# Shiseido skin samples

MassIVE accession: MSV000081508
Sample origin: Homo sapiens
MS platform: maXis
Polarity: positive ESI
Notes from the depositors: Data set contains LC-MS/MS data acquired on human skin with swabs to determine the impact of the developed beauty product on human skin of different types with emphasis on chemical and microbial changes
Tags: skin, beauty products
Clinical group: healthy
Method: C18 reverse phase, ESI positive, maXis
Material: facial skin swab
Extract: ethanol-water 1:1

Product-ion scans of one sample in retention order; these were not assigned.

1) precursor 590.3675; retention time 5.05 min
89.061 / 32 | 103.075 / 100 | 117.095 / 91 | 129.086 / 42 | 133.088 / 61 | 134.092 / 40 | 143.090 / 43 | 147.098 / 94 | 153.098 / 32 | 189.063 / 35 | 191.128 / 33 | 206.132 / 35 | 209.126 / 40 | 223.157 / 38 | 237.165 / 45 | 250.165 / 39 | 253.148 / 35 | 263.189 / 57 | 349.821 / 39 | 350.396 / 41 | 361.209 / 34 | 363.197 / 45 | 363.856 / 33 | 369.158 / 46 | 387.246 / 34 | 389.224 / 41 | 412.812 / 43 | 417.216 / 31 | 435.302 / 33 | 474.760 / 39 | 536.781 / 38 | 537.327 / 31 | 549.323 / 49 | 556.317 / 45 | 577.054 / 50 | 588.850 / 38

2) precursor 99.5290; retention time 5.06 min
79.017 / 38 | 88.022 / 100 | 97.028 / 18

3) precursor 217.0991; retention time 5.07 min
105.031 / 12 | 120.040 / 8 | 137.132 / 7 | 153.017 / 6 | 195.112 / 12 | 217.101 / 100

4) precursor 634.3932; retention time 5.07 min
81.033 / 18 | 87.062 / 22 | 89.059 / 19 | 103.075 / 100 | 104.079 / 40 | 117.092 / 84 | 129.085 / 19 | 133.085 / 32 | 147.100 / 87 | 161.114 / 31 | 175.091 / 24 | 177.111 / 31 | 178.122 / 18 | 207.133 / 19 | 277.105 / 22 | 279.176 / 20 | 280.163 / 22 | 281.197 / 19 | 285.162 / 22 | 291.153 / 28 | 297.180 / 23 | 301.161 / 25 | 314.205 / 20 | 315.188 / 32 | 328.857 / 21 | 357.028 / 21 | 385.233 / 18 | 403.703 / 24 | 410.821 / 26 | 427.250 / 29 | 459.307 / 23 | 460.415 / 24 | 476.841 / 19 | 631.362 / 21 | 631.852 / 19 | 632.351 / 19

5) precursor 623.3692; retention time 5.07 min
89.062 / 6 | 103.075 / 27 | 117.099 / 10 | 131.109 / 5 | 147.101 / 14 | 161.117 / 11 | 175.130 / 6 | 177.110 / 5 | 191.126 / 9 | 199.127 / 5 | 206.144 / 4 | 210.142 / 5 | 220.162 / 4 | 231.159 / 5 | 239.141 / 9 | 275.161 / 4 | 289.945 / 4 | 327.198 / 4 | 350.869 / 7 | 369.252 / 5 | 374.266 / 5 | 381.215 / 4 | 401.818 / 8 | 417.768 / 5 | 421.823 / 5 | 485.797 / 6 | 493.285 / 7 | 507.111 / 6 | 539.871 / 5 | 572.899 / 5 | 616.872 / 6 | 620.360 / 6 | 620.860 / 7 | 620.904 / 14 | 621.403 / 23 | 623.376 / 100

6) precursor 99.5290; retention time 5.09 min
87.004 / 100 | 88.024 / 99 | 97.008 / 94 | 97.031 / 24

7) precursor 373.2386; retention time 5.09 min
98.974 / 5 | 105.069 / 3 | 173.131 / 5 | 201.158 / 3 | 232.999 / 7 | 251.003 / 8 | 252.007 / 3 | 258.141 / 3 | 264.142 / 7 | 267.847 / 5 | 269.012 / 4 | 284.876 / 7 | 285.217 / 3 | 290.231 / 4 | 306.900 / 5 | 313.212 / 100 | 314.214 / 11 | 327.196 / 4 | 332.901 / 3 | 334.889 / 3 | 336.989 / 6 | 349.147 / 5 | 355.210 / 4 | 358.247 / 4 | 361.179 / 6 | 361.670 / 5 | 369.880 / 6 | 371.207 / 4 | 373.244 / 23

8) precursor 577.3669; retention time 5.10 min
101.098 / 33 | 103.075 / 100 | 117.087 / 40 | 124.079 / 25 | 131.106 / 37 | 133.085 / 51 | 177.118 / 21 | 187.110 / 25 | 216.117 / 21 | 221.158 / 22 | 231.132 / 19 | 262.158 / 18 | 295.121 / 21 | 296.189 / 21 | 305.119 / 20 | 350.878 / 18 | 358.363 / 22 | 375.804 / 22 | 386.122 / 28 | 387.225 / 18 | 389.388 / 22 | 400.044 / 18 | 400.364 / 21 | 408.265 / 18 | 435.325 / 22 | 446.911 / 18 | 447.266 / 21 | 472.301 / 21 | 503.758 / 37 | 506.821 / 18 | 516.782 / 19 | 523.310 / 31 | 543.770 / 28 | 563.907 / 19 | 574.892 / 21

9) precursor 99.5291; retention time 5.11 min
79.018 / 28 | 88.022 / 100 | 97.029 / 65

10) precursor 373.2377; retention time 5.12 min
174.045 / 3 | 251.086 / 4 | 251.133 / 3 | 254.256 / 6 | 276.177 / 4 | 286.319 / 3 | 310.267 / 3 | 313.211 / 100 | 313.256 / 5 | 314.215 / 11 | 315.224 / 5 | 318.858 / 3 | 324.879 / 2 | 325.124 / 4 | 333.245 / 3 | 337.070 / 5 | 371.348 / 3 | 373.242 / 26

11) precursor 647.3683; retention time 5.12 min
112.990 / 16 | 117.088 / 27 | 147.100 / 22 | 184.167 / 16 | 187.029 / 20 | 263.092 / 17 | 279.226 / 20 | 281.196 / 22 | 314.210 / 20 | 351.275 / 23 | 385.850 / 18 | 398.871 / 22 | 447.758 / 25 | 447.978 / 23 | 453.342 / 44 | 462.778 / 20 | 466.847 / 48 | 469.294 / 15 | 478.363 / 29 | 532.995 / 26 | 534.461 / 20 | 550.948 / 17 | 565.394 / 24 | 566.499 / 22 | 579.425 / 24 | 597.819 / 21 | 599.495 / 35 | 608.727 / 15 | 615.979 / 12 | 619.000 / 23 | 632.021 / 17 | 644.314 / 33 | 644.821 / 22 | 645.019 / 31 | 645.395 / 100 | 647.360 / 30

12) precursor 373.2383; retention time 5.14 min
176.070 / 7 | 203.144 / 4 | 220.006 / 5 | 291.341 / 7 | 306.846 / 6 | 312.293 / 8 | 313.210 / 100 | 313.274 / 5 | 314.217 / 32 | 319.221 / 8 | 321.806 / 3 | 331.212 / 5 | 332.192 / 9 | 332.841 / 5 | 346.883 / 5 | 348.862 / 3 | 355.258 / 13 | 356.897 / 4 | 363.149 / 5 | 371.195 / 4 | 371.302 / 4

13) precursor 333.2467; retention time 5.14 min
92.071 / 38 | 110.094 / 40 | 125.078 / 48 | 135.114 / 48 | 136.074 / 53 | 137.131 / 32 | 149.132 / 39 | 153.106 / 100 | 157.078 / 11 | 161.130 / 24 | 173.134 / 55 | 175.148 / 86 | 179.140 / 65 | 248.956 / 60 | 255.209 / 68 | 255.248 / 35 | 256.098 / 48 | 272.201 / 39 | 273.093 / 51 | 273.216 / 91 | 273.294 / 33 | 289.131 / 38 | 290.246 / 87 | 291.222 / 39 | 291.252 / 56 | 295.298 / 58 | 310.910 / 47 | 314.877 / 7 | 316.097 / 38 | 329.884 / 51 | 331.191 / 88

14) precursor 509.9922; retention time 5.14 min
95.009 / 15 | 99.983 / 21 | 103.074 / 32 | 147.100 / 18 | 156.066 / 17 | 177.107 / 16 | 187.113 / 14 | 191.017 / 16 | 191.076 / 15 | 191.128 / 16 | 292.820 / 16 | 343.063 / 21 | 347.224 / 14 | 373.276 / 14 | 386.150 / 20 | 400.254 / 15 | 400.842 / 14 | 401.254 / 15 | 421.173 / 17 | 423.947 / 18 | 440.814 / 17 | 442.492 / 17 | 451.347 / 18 | 451.483 / 24 | 461.150 / 18 | 480.482 / 23 | 480.759 / 18 | 492.323 / 14 | 493.873 / 16 | 495.859 / 24 | 498.494 / 77 | 499.017 / 15 | 499.051 / 15 | 502.731 / 14 | 507.497 / 100 | 508.011 / 33

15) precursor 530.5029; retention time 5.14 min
222.079 / 14 | 222.863 / 13 | 224.789 / 28 | 234.008 / 34 | 261.118 / 31 | 263.079 / 32 | 274.898 / 42 | 279.112 / 19 | 342.923 / 22 | 350.841 / 17 | 353.825 / 31 | 366.289 / 29 | 370.382 / 29 | 396.264 / 27 | 411.265 / 22 | 417.204 / 21 | 432.933 / 26 | 442.889 / 18 | 449.196 / 16 | 450.820 / 17 | 469.350 / 24 | 470.341 / 22 | 484.072 / 26 | 485.207 / 20 | 498.498 / 100 | 498.990 / 27 | 499.127 / 25 | 499.901 / 42 | 506.815 / 35 | 507.502 / 81 | 508.514 / 28 | 508.891 / 29 | 510.322 / 27 | 511.999 / 26 | 512.266 / 24 | 514.385 / 16

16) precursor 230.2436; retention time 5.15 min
83.946 / 7 | 90.976 / 10 | 159.989 / 12 | 185.903 / 13 | 190.100 / 2 | 212.230 / 11 | 215.165 / 9 | 230.246 / 100

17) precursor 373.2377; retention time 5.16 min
95.088 / 5 | 143.084 / 8 | 172.995 / 8 | 254.246 / 8 | 277.177 / 6 | 285.196 / 6 | 313.207 / 100 | 313.313 / 9 | 314.216 / 10 | 319.884 / 7 | 336.863 / 8 | 342.202 / 13 | 342.317 / 6 | 349.229 / 7 | 352.889 / 12 | 353.976 / 8 | 366.932 / 3 | 370.907 / 7 | 371.184 / 7 | 371.329 / 6

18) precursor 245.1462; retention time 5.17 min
107.086 / 11 | 135.083 / 8 | 169.059 / 16 | 172.996 / 9 | 219.017 / 10 | 227.088 / 12 | 230.932 / 9 | 236.084 / 12 | 245.149 / 100

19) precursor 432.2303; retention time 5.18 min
91.038 / 5 | 91.053 / 7 | 103.074 / 8 | 105.070 / 6 | 111.039 / 5 | 119.085 / 100 | 120.091 / 9 | 121.090 / 8 | 135.084 / 12 | 136.083 / 5 | 147.066 / 13 | 148.064 / 6 | 169.056 / 6 | 207.110 / 5 | 226.940 / 6 | 233.160 / 5 | 242.074 / 5 | 247.115 / 6 | 259.129 / 6 | 281.136 / 35 | 295.114 / 4 | 300.116 / 14 | 309.153 / 5 | 310.903 / 5 | 327.195 / 5 | 339.015 / 5 | 363.988 / 6 | 367.155 / 17 | 367.246 / 5 | 367.651 / 12 | 368.146 / 5 | 379.104 / 4 | 386.182 / 6 | 405.856 / 5 | 415.212 / 77 | 416.212 / 16

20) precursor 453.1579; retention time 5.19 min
103.074 / 56 | 119.087 / 58 | 223.158 / 79 | 235.093 / 60 | 257.779 / 23 | 257.828 / 24 | 259.176 / 56 | 264.154 / 62 | 267.197 / 69 | 293.865 / 39 | 315.925 / 24 | 320.875 / 100 | 329.199 / 47 | 332.858 / 37 | 333.359 / 71 | 341.230 / 37 | 342.906 / 30 | 350.855 / 50 | 356.841 / 49 | 357.295 / 72 | 375.867 / 44 | 378.836 / 49 | 389.478 / 23 | 392.170 / 56 | 393.311 / 71 | 401.243 / 58 | 418.764 / 44 | 419.933 / 85 | 425.747 / 79 | 433.948 / 56 | 435.898 / 41 | 437.187 / 28 | 438.200 / 46 | 438.246 / 27 | 447.250 / 59

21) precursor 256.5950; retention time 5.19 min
107.087 / 29 | 119.079 / 5 | 135.085 / 56 | 140.986 / 23 | 142.077 / 20 | 169.050 / 25 | 172.061 / 16 | 173.010 / 19 | 176.996 / 7 | 177.086 / 16 | 185.014 / 11 | 191.018 / 16 | 195.169 / 16 | 201.922 / 14 | 203.027 / 13 | 205.072 / 36 | 207.015 / 17 | 211.086 / 14 | 219.040 / 20 | 227.085 / 17 | 228.096 / 24 | 229.199 / 10 | 230.041 / 6 | 230.877 / 5 | 236.086 / 17 | 236.945 / 20 | 237.104 / 28 | 238.193 / 5 | 239.148 / 13 | 244.073 / 22 | 245.092 / 100 | 248.101 / 15 | 249.065 / 10 | 251.056 / 9 | 254.100 / 86 | 255.084 / 17

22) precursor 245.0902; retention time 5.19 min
82.983 / 69 | 107.080 / 49 | 135.080 / 68 | 136.067 / 75 | 155.003 / 31 | 160.046 / 87 | 169.051 / 78 | 175.014 / 67 | 177.006 / 53 | 178.054 / 100 | 185.023 / 47 | 211.953 / 73 | 227.077 / 31 | 236.085 / 76

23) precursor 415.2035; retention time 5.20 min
93.074 / 3 | 104.065 / 3 | 107.085 / 4 | 119.085 / 100 | 119.122 / 3 | 120.087 / 17 | 125.100 / 2 | 129.074 / 4 | 133.067 / 5 | 135.081 / 19 | 203.143 / 3 | 226.062 / 3 | 232.138 / 2 | 242.900 / 2 | 253.158 / 4 | 254.914 / 2 | 263.126 / 3 | 264.236 / 2 | 279.188 / 3 | 280.119 / 3 | 281.135 / 18 | 282.142 / 4 | 285.073 / 3 | 290.958 / 4 | 293.326 / 4 | 295.119 / 3 | 301.206 / 2 | 320.879 / 5 | 335.823 / 3 | 351.842 / 3 | 358.895 / 2 | 372.231 / 2 | 385.844 / 4 | 397.863 / 2 | 413.208 / 3 | 413.489 / 3

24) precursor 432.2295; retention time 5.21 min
108.108 / 22 | 119.088 / 40 | 120.090 / 20 | 133.063 / 15 | 133.089 / 13 | 135.078 / 100 | 137.087 / 19 | 149.061 / 22 | 163.088 / 19 | 185.077 / 24 | 187.112 / 22 | 211.019 / 16 | 250.940 / 17 | 261.091 / 18 | 275.143 / 24 | 281.142 / 29 | 286.861 / 18 | 290.897 / 17 | 291.105 / 13 | 291.143 / 16 | 302.140 / 15 | 310.108 / 16 | 312.236 / 14 | 315.176 / 22 | 333.151 / 24 | 349.199 / 13 | 351.862 / 17 | 367.151 / 20 | 370.857 / 19 | 385.337 / 22 | 386.855 / 13 | 411.104 / 23 | 414.896 / 15 | 415.208 / 77 | 416.213 / 50 | 429.840 / 22

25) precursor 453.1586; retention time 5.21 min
88.045 / 11 | 99.080 / 14 | 101.057 / 15 | 103.074 / 23 | 117.089 / 14 | 147.100 / 12 | 177.112 / 23 | 191.124 / 15 | 197.150 / 13 | 199.100 / 13 | 207.156 / 14 | 217.102 / 16 | 271.918 / 10 | 308.867 / 10 | 323.214 / 9 | 340.939 / 12 | 347.836 / 12 | 349.156 / 10 | 360.241 / 8 | 367.369 / 14 | 368.806 / 9 | 368.878 / 12 | 369.247 / 14 | 374.911 / 12 | 378.167 / 16 | 388.807 / 13 | 390.976 / 8 | 393.277 / 10 | 406.984 / 11 | 409.282 / 12 | 409.863 / 9 | 410.359 / 10 | 428.356 / 9 | 430.913 / 13 | 444.847 / 9 | 453.163 / 100

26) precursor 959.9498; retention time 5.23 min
199.134 / 32 | 281.125 / 23 | 300.057 / 14 | 338.231 / 24 | 393.299 / 22 | 465.025 / 16 | 473.901 / 9 | 474.313 / 12 | 474.448 / 5 | 476.574 / 9 | 526.778 / 19 | 552.411 / 36 | 569.183 / 15 | 579.186 / 13 | 607.177 / 20 | 614.745 / 21 | 669.424 / 42 | 719.643 / 19 | 735.673 / 22 | 741.172 / 20 | 790.344 / 16 | 809.807 / 23 | 857.541 / 29 | 864.596 / 10 | 868.985 / 36 | 897.140 / 24 | 900.721 / 23 | 937.932 / 21 | 943.052 / 12 | 944.047 / 16 | 945.074 / 14 | 959.958 / 100

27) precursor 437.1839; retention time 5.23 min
103.079 / 36 | 191.130 / 21 | 206.982 / 17 | 251.068 / 25 | 269.157 / 16 | 273.189 / 21 | 278.827 / 13 | 282.160 / 26 | 283.100 / 25 | 285.183 / 21 | 287.873 / 16 | 290.905 / 16 | 294.837 / 28 | 295.226 / 23 | 335.737 / 18 | 349.889 / 22 | 350.868 / 23 | 366.994 / 15 | 374.290 / 26 | 377.114 / 24 | 380.935 / 18 | 380.963 / 15 | 387.220 / 13 | 392.860 / 13 | 395.873 / 19 | 398.238 / 25 | 399.368 / 15 | 403.231 / 16 | 405.492 / 30 | 409.791 / 21 | 410.861 / 14 | 428.074 / 20 | 434.177 / 18 | 435.215 / 21 | 435.282 / 100 | 437.189 / 48

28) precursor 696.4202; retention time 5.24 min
89.058 / 7 | 103.081 / 8 | 118.091 / 6 | 147.103 / 6 | 158.090 / 7 | 161.116 / 5 | 177.113 / 11 | 189.108 / 7 | 191.127 / 20 | 205.137 / 10 | 215.084 / 7 | 238.145 / 7 | 281.192 / 6 | 300.893 / 9 | 314.330 / 7 | 320.819 / 6 | 385.218 / 7 | 413.289 / 6 | 415.244 / 5 | 449.310 / 5 | 462.816 / 5 | 465.005 / 6 | 481.807 / 7 | 501.229 / 5 | 541.352 / 5 | 571.402 / 6 | 586.829 / 5 | 598.844 / 6 | 601.658 / 7 | 663.200 / 6 | 671.173 / 6 | 693.409 / 17 | 693.954 / 19 | 694.448 / 21 | 694.525 / 5 | 696.426 / 100

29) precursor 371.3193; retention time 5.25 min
268.262 / 100 | 269.266 / 17

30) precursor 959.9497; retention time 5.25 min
191.074 / 11 | 323.165 / 5 | 330.985 / 11 | 347.299 / 18 | 350.406 / 10 | 452.806 / 17 | 481.265 / 12 | 525.866 / 15 | 540.850 / 14 | 541.115 / 9 | 566.949 / 18 | 645.966 / 10 | 775.684 / 6 | 795.953 / 5 | 798.361 / 21 | 807.416 / 5 | 867.022 / 11 | 877.390 / 4 | 892.003 / 15 | 894.388 / 9 | 904.843 / 14 | 907.582 / 24 | 922.977 / 7 | 957.474 / 12 | 957.984 / 19 | 959.958 / 100

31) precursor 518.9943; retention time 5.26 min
103.073 / 28 | 117.089 / 21 | 147.100 / 40 | 170.081 / 29 | 177.149 / 31 | 207.155 / 27 | 209.126 / 20 | 217.950 / 31 | 228.128 / 26 | 232.144 / 30 | 261.010 / 24 | 269.926 / 31 | 279.157 / 34 | 297.198 / 26 | 297.221 / 26 | 298.133 / 23 | 312.957 / 27 | 320.295 / 31 | 330.833 / 25 | 385.471 / 21 | 401.232 / 34 | 403.860 / 43 | 412.821 / 28 | 414.783 / 28 | 453.945 / 28 | 485.108 / 21 | 498.495 / 100 | 502.615 / 35 | 503.383 / 21 | 507.512 / 57 | 507.977 / 42 | 515.978 / 62 | 516.478 / 32 | 516.657 / 47 | 516.995 / 20 | 517.320 / 57

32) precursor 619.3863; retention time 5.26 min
89.053 / 36 | 103.073 / 100 | 117.091 / 54 | 118.100 / 29 | 131.110 / 27 | 134.092 / 28 | 147.100 / 48 | 161.126 / 35 | 177.112 / 43 | 179.093 / 35 | 191.123 / 24 | 193.136 / 30 | 205.141 / 25 | 231.136 / 29 | 245.926 / 22 | 277.178 / 38 | 278.115 / 21 | 291.948 / 30 | 302.886 / 21 | 323.709 / 22 | 345.181 / 31 | 371.377 / 26 | 395.268 / 20 | 399.760 / 20 | 403.225 / 25 | 405.252 / 23 | 425.151 / 22 | 447.243 / 26 | 455.224 / 21 | 490.308 / 24 | 494.256 / 22 | 537.310 / 21 | 593.337 / 28 | 607.728 / 23 | 609.316 / 42 | 617.369 / 29

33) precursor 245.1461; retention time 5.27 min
134.051 / 38 | 177.132 / 80 | 203.139 / 100 | 209.092 / 92 | 223.914 / 32

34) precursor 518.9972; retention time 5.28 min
103.072 / 38 | 107.074 / 30 | 112.044 / 35 | 145.083 / 35 | 191.129 / 29 | 205.000 / 27 | 232.086 / 23 | 247.077 / 27 | 249.168 / 27 | 289.161 / 40 | 303.163 / 30 | 323.198 / 30 | 329.882 / 30 | 339.973 / 41 | 347.168 / 48 | 359.878 / 41 | 389.864 / 44 | 390.313 / 28 | 398.808 / 29 | 419.868 / 39 | 429.861 / 38 | 449.267 / 27 | 464.807 / 34 | 473.292 / 25 | 486.334 / 31 | 487.282 / 30 | 490.899 / 40 | 498.495 / 62 | 499.343 / 32 | 504.278 / 28 | 507.492 / 100 | 507.997 / 25 | 508.491 / 25 | 515.976 / 25 | 516.302 / 44 | 518.997 / 54

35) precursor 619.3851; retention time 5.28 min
81.072 / 42 | 89.060 / 51 | 103.073 / 77 | 117.090 / 100 | 131.126 / 54 | 132.100 / 45 | 134.085 / 55 | 147.090 / 39 | 160.102 / 48 | 161.115 / 60 | 176.127 / 48 | 236.152 / 47 | 241.131 / 42 | 247.107 / 36 | 258.145 / 49 | 301.162 / 36 | 350.872 / 40 | 353.240 / 49 | 365.705 / 44 | 377.783 / 45 | 412.287 / 40 | 417.241 / 39 | 419.826 / 57 | 437.839 / 45 | 457.820 / 39 | 482.875 / 42 | 510.800 / 41 | 513.415 / 43 | 519.295 / 37 | 566.000 / 45 | 569.763 / 59 | 577.384 / 38 | 600.431 / 45 | 611.490 / 41 | 617.323 / 58 | 617.381 / 37

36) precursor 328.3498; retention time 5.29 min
95.082 / 15 | 171.014 / 23 | 262.924 / 16 | 268.261 / 40 | 272.880 / 12 | 282.143 / 18 | 283.185 / 8 | 296.224 / 14 | 309.003 / 15 | 309.247 / 6 | 328.350 / 100

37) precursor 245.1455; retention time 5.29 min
98.983 / 1 | 155.982 / 5 | 162.008 / 4 | 211.111 / 9 | 235.945 / 4 | 245.148 / 100

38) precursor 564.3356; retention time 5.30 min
103.075 / 100 | 117.089 / 53 | 133.087 / 36 | 147.102 / 30 | 159.119 / 22 | 161.120 / 53 | 189.141 / 24 | 191.134 / 74 | 220.055 / 41 | 223.926 / 30 | 283.884 / 28 | 291.110 / 23 | 307.144 / 23 | 349.909 / 37 | 350.898 / 29 | 357.857 / 33 | 361.245 / 22 | 375.201 / 34 | 388.898 / 25 | 392.817 / 36 | 393.312 / 25 | 412.916 / 33 | 416.295 / 29 | 434.821 / 28 | 437.831 / 29 | 449.028 / 25 | 477.271 / 26 | 479.256 / 32 | 484.824 / 33 | 526.149 / 24 | 532.054 / 34 | 553.786 / 29 | 561.351 / 34 | 561.836 / 26 | 561.868 / 39 | 562.396 / 53

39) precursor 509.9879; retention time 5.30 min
117.093 / 48 | 133.083 / 100 | 159.065 / 48 | 186.990 / 25 | 248.915 / 50 | 248.946 / 27 | 276.819 / 46 | 287.054 / 25 | 297.896 / 23 | 311.304 / 43 | 311.810 / 23 | 315.182 / 27 | 327.233 / 51 | 339.888 / 46 | 377.209 / 25 | 391.900 / 31 | 428.828 / 23 | 429.170 / 44 | 444.807 / 37 | 447.749 / 43 | 453.873 / 32 | 454.284 / 42 | 465.472 / 33 | 485.292 / 29 | 491.934 / 31 | 498.490 / 53 | 498.564 / 50 | 498.826 / 27 | 499.127 / 37 | 503.454 / 27 | 507.438 / 35 | 507.502 / 56 | 507.532 / 49 | 507.828 / 24 | 507.989 / 61 | 508.442 / 24

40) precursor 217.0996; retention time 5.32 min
109.075 / 9 | 118.970 / 6 | 149.092 / 6 | 162.077 / 8 | 217.103 / 100
